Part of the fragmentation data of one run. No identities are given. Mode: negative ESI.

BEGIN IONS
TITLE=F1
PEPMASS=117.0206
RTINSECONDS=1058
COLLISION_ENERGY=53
73.030 999
74.029 169
117.021 314
END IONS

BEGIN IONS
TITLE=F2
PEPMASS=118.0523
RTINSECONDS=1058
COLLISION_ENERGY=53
72.009 623
74.025 999
78.453 430
82.864 398
93.443 454
96.730 395
96.812 421
103.769 428
118.053 798
END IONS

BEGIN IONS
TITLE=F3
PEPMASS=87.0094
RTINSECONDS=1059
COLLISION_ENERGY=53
51.538 852
55.159 699
87.010 999
END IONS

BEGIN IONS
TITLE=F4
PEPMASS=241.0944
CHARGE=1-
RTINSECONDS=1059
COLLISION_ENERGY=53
50.905 438
81.046 999
150.917 998
168.825 540
194.129 642
END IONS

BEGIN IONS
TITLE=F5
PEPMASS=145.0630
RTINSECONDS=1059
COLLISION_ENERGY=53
53.950 760
54.490 769
54.921 765
58.242 831
62.337 757
64.349 999
75.201 899
83.674 737
101.073 810
114.814 889
END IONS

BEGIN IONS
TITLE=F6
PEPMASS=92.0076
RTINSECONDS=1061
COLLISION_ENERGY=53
54.113 767
71.931 945
73.150 999
END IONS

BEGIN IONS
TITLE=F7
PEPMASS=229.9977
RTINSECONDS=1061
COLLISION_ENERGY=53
68.996 999
69.999 263
77.069 74
112.987 111
113.990 173
116.132 80
END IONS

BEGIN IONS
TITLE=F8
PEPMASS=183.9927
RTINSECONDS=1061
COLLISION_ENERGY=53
68.996 999
69.999 505
91.990 110
113.990 196
END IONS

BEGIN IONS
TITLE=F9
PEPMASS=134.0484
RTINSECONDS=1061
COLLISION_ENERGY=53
91.990 295
107.038 472
121.048 129
134.049 999
END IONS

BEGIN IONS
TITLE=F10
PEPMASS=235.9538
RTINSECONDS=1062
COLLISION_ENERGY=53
52.012 61
61.988 999
70.508 68
END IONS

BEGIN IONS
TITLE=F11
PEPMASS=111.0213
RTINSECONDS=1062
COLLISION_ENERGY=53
66.989 399
78.959 448
91.989 469
107.147 439
111.021 999
END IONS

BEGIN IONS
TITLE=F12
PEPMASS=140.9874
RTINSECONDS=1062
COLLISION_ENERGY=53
67.614 633
85.071 632
86.693 999
91.990 983
101.406 730
116.240 658
128.929 679
END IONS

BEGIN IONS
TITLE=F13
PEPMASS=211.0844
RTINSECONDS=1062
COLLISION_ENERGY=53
76.037 562
81.046 846
91.989 999
91.994 687
END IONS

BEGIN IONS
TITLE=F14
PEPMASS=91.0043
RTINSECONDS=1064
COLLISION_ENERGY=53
75.120 999
END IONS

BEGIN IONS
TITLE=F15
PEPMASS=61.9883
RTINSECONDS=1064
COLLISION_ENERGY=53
61.988 999
END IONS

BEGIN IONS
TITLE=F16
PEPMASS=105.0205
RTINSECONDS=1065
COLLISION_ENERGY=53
52.749 104
54.566 101
55.295 88
55.306 90
57.125 89
59.014 999
77.404 114
85.955 114
92.642 99
100.281 118
105.021 125
END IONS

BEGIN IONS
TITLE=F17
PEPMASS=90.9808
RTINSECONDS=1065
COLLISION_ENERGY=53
50.190 907
54.588 829
69.246 959
88.175 999
END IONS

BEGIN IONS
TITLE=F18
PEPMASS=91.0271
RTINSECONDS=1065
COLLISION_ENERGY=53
58.947 905
60.026 815
64.908 999
73.367 921
END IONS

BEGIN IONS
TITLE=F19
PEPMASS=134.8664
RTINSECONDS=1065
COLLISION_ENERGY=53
65.014 506
66.010 128
89.025 325
92.026 999
111.897 68
132.044 68
134.867 414
END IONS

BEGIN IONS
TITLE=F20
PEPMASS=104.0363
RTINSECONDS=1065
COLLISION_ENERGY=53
59.967 274
72.010 346
74.025 445
85.977 264
91.990 999
104.037 411
END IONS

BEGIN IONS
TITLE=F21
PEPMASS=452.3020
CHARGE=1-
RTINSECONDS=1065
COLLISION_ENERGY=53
53.191 546
54.128 544
57.928 719
76.294 660
91.993 999
134.603 761
239.897 848
252.583 872
END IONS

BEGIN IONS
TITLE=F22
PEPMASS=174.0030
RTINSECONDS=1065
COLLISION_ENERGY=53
54.062 111
61.988 999
91.991 234
106.956 145
END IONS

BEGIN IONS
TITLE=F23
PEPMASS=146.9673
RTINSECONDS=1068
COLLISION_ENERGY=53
61.988 999
END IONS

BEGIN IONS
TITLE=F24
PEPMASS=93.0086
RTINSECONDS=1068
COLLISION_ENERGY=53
70.363 789
90.102 999
END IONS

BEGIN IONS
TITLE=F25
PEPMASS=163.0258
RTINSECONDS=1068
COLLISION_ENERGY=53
61.988 999
82.931 449
83.982 385
91.990 408
END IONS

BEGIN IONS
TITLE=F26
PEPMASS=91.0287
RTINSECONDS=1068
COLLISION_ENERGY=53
72.803 999
73.409 943
75.237 964
END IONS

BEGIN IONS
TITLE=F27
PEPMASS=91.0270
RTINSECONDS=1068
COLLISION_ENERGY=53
66.167 999
77.792 768
END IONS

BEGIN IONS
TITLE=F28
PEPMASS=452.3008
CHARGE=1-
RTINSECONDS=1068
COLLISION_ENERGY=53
51.927 684
195.070 933
317.708 807
346.378 990
355.005 999
END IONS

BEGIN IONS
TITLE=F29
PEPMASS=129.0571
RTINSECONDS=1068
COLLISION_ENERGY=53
56.112 186
56.115 176
57.062 201
77.198 226
80.802 208
84.944 999
END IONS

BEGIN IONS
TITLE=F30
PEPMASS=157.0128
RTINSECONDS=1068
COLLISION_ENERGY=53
78.960 729
91.992 999
136.038 681
154.101 754
END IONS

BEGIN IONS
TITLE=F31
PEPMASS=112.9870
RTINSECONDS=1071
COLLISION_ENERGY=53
68.996 999
91.992 21
112.987 29
END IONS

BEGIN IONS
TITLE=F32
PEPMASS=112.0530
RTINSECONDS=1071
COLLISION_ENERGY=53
91.988 31
91.993 34
108.974 25
112.053 999
END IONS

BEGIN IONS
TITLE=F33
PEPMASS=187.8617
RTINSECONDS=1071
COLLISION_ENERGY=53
61.988 999
70.968 26
83.024 22
91.988 27
91.993 39
141.870 542
159.880 413
187.862 52
END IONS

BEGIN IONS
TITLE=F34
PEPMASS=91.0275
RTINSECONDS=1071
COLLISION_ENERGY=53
61.483 803
64.288 892
75.001 847
79.645 754
87.431 999
END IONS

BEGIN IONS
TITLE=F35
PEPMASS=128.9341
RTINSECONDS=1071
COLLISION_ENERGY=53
52.396 277
56.202 210
73.672 240
84.944 999
113.653 269
END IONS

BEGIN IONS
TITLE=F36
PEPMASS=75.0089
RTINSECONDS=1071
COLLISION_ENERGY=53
54.706 104
56.307 103
59.218 119
60.748 111
62.409 105
69.263 111
73.505 112
75.009 999
END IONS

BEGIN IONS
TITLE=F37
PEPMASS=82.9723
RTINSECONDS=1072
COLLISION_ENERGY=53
53.904 914
59.072 999
END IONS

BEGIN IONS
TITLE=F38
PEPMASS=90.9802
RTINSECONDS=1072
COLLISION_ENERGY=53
51.893 902
55.849 947
58.305 801
59.098 777
59.791 999
65.184 811
84.802 851
85.792 939
END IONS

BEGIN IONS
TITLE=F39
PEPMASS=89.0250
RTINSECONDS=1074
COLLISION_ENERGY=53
71.014 31
71.029 15
87.009 20
89.025 999
END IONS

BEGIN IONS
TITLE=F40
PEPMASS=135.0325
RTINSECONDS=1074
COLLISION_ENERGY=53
65.015 355
66.010 118
89.026 149
91.992 70
92.026 999
135.033 610
END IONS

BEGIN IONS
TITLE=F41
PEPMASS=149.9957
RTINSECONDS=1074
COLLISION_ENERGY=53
93.153 806
119.474 879
125.021 842
126.161 999
136.612 791
END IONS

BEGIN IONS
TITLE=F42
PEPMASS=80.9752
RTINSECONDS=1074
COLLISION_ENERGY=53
69.625 999
END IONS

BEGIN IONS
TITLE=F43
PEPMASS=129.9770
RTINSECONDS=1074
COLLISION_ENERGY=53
61.988 999
77.927 38
88.041 59
99.051 42
END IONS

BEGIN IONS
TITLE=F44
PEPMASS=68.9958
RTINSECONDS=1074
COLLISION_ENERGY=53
56.491 999
END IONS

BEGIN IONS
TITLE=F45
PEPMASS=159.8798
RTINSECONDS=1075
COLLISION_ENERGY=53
61.988 999
91.992 369
103.993 221
130.052 242
141.870 614
159.880 336
END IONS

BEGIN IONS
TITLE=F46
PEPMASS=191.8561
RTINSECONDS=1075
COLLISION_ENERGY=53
53.035 134
61.988 999
91.991 240
141.162 191
145.863 360
178.079 176
END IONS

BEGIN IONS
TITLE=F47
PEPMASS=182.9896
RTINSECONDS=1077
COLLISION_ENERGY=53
68.996 999
112.987 225
END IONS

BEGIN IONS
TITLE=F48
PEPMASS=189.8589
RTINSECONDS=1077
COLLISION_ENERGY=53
61.988 999
69.087 39
91.991 59
143.867 687
161.877 471
184.175 33
189.859 47
END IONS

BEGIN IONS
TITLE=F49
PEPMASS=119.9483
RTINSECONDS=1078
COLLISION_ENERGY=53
50.495 71
53.988 75
61.988 999
72.682 72
99.155 89
114.569 85
END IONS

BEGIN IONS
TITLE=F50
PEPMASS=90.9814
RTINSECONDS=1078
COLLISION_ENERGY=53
53.960 903
54.365 876
70.461 999
74.610 919
88.062 947
END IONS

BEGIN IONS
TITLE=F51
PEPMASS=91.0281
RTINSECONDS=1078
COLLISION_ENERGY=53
52.953 772
59.387 939
63.038 992
67.363 892
74.534 999
85.030 917
END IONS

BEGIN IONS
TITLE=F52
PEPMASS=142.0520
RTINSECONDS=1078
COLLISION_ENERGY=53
81.723 804
86.698 936
86.836 845
91.992 999
113.603 847
123.128 822
132.515 851
138.194 746
END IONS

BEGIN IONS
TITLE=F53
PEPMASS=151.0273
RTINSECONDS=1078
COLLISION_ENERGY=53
61.273 508
61.364 558
101.888 528
132.784 561
151.027 999
END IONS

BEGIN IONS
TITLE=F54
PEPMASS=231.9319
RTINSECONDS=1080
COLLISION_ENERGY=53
61.020 201
61.988 344
91.989 311
99.927 999
END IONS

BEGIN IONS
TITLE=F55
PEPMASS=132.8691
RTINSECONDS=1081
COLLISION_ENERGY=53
68.996 999
71.014 487
115.005 635
132.869 999
END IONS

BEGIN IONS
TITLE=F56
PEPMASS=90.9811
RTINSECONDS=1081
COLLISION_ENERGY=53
52.802 999
53.432 727
53.673 791
57.211 997
72.239 886
END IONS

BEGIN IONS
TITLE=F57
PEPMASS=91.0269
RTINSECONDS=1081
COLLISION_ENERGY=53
57.587 986
60.509 915
80.349 999
END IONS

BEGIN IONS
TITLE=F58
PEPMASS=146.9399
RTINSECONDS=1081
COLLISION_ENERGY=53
61.988 999
END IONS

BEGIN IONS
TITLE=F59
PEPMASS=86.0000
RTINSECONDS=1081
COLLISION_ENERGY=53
69.306 315
73.419 291
73.804 314
86.000 999
END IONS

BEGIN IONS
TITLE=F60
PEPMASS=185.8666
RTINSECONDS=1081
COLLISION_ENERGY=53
57.975 268
61.988 999
88.055 278
157.885 348
END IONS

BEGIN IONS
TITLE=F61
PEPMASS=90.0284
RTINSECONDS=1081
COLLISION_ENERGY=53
54.936 409
55.571 366
68.268 473
90.029 999
END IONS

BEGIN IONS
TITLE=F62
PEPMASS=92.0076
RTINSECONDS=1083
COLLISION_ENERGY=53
71.947 999
84.893 994
END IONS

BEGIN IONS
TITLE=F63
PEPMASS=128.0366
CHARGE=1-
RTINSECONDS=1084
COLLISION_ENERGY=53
66.590 55
70.898 60
72.785 59
75.988 61
80.608 57
110.350 59
128.037 999
END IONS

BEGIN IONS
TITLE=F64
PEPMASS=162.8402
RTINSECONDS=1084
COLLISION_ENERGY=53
59.007 63
61.988 165
91.990 116
96.060 70
104.957 84
116.082 73
162.840 999
END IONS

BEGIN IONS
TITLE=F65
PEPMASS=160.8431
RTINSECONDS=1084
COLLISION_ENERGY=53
62.500 71
65.961 81
123.268 77
135.518 82
157.048 75
160.843 999
END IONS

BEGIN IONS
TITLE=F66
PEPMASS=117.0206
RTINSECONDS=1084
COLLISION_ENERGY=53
50.024 91
51.965 85
73.030 999
117.021 163
END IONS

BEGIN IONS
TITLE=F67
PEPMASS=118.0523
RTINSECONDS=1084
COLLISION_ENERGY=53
74.025 999
82.924 278
112.068 290
116.044 271
END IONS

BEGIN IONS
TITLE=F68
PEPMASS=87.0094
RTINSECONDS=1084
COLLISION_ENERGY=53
61.276 821
65.619 814
77.542 824
87.009 999
END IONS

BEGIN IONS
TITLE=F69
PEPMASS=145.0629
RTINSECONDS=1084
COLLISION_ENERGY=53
51.613 580
52.641 559
72.040 599
76.591 665
83.296 607
100.575 713
115.673 842
145.064 999
END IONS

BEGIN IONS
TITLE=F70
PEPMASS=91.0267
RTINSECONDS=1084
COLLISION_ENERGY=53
50.378 999
60.424 892
82.725 880
END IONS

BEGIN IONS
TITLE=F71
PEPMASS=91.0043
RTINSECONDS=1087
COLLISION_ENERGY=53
53.348 793
57.693 999
58.074 728
END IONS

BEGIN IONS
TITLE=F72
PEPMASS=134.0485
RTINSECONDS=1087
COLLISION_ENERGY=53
91.993 205
92.026 205
107.038 631
134.048 999
END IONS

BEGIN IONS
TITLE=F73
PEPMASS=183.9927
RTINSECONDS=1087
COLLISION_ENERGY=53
57.976 110
68.992 158
68.996 999
69.999 455
77.888 97
86.896 106
112.987 162
113.990 165
END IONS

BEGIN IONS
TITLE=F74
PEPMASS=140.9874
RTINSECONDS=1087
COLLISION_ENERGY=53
63.610 807
81.454 879
82.575 907
86.515 999
121.520 897
END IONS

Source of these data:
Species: Mus musculus
MS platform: Thermo Q Exactive Orbitrap
Preparation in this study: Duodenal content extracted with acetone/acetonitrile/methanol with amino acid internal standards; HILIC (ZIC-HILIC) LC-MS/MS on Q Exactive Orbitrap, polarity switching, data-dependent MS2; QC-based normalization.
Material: duodenum intestinal content
Treatment: vehicle (saline)
Time: 4 h after injection
Sample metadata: sample source: Intestinal content; chromatography: HILIC; Merck SeQuant ZIC-HILIC (150 x 2.1 mm, 5 µm)
Data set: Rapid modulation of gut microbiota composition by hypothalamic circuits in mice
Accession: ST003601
